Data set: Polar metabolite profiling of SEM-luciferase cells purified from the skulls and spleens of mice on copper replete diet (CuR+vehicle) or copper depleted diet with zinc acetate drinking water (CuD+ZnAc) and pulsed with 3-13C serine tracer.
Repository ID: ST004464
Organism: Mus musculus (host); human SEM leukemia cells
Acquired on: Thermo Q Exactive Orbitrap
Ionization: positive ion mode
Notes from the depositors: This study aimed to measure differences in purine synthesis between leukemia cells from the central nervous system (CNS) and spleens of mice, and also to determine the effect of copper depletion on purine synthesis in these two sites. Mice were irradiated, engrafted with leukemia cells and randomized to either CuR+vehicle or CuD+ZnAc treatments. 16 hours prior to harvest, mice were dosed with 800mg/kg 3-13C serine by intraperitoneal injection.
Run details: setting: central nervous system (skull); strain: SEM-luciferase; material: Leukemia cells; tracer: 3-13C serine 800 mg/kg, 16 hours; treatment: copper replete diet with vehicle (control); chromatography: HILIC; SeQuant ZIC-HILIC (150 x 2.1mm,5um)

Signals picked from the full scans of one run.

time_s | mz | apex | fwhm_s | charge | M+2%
764 | 112.095 | 9.1e4 | 49 | - | -
766 | 152.056 | 5.7e5 | 15 | - | -
766 | 586.960 | 5.5e5 | 15 | 1 | 18
766 | 562.960 | 2.1e5 | 14 | - | -
766 | 546.933 | 1.4e5 | 18 | - | -
766 | 186.021 | 1.3e5 | 13 | - | -
766 | 118.090 | 1.1e5 | 28 | - | -
766 | 204.031 | 9.3e4 | 11 | - | -
767 | 444.006 | 7.0e5 | 21 | - | -
767 | 545.930 | 2.0e5 | 18 | - | -
767 | 599.037 | 1.2e5 | 12 | - | -
767 | 581.007 | 1.1e5 | 12 | - | -
767 | 523.923 | 9.8e4 | 12 | - | -
768 | 364.049 | 2.6e5 | 20 | - | -
768 | 422.013 | 1.4e5 | 15 | - | -
769 | 404.987 | 5.9e5 | 14 | 1 | -
770 | 598.034 | 6.4e5 | 13 | - | -
770 | 602.989 | 1.7e5 | 16 | - | -
770 | 118.089 | 9.1e4 | 48 | - | -
771 | 189.134 | 1.1e6 | 26 | 1 | -
771 | 331.015 | 1.9e5 | 18 | - | -
771 | 119.085 | 1.7e5 | 5 | - | -
771 | 618.290 | 9.7e4 | 19 | - | -
771 | 392.984 | 9.7e4 | 14 | - | -
773 | 993.482 | 1.4e5 | 21 | - | -
774 | 118.081 | 1.0e5 | 51 | - | -
774 | 120.080 | 9.3e4 | 45 | - | -
775 | 366.048 | 1.1e6 | 19 | 1 | -
775 | 371.003 | 3.3e5 | 16 | - | -
775 | 307.065 | 2.6e5 | 18 | - | -
775 | 988.565 | 1.3e5 | 8 | - | -
783 | 119.085 | 1.6e5 | 11 | - | -
784 | 706.049 | 9.4e4 | 21 | - | -
785 | 499.015 | 1.2e5 | 11 | - | -
785 | 429.363 | 1.0e5 | 75 | - | -
788 | 477.034 | 4.0e5 | 11 | - | -
788 | 144.101 | 1.4e5 | 25 | - | -
790 | 142.938 | 1.8e5 | 36 | - | -
792 | 119.085 | 1.9e5 | 25 | - | -
794 | 162.008 | 1.6e5 | 95 | - | -
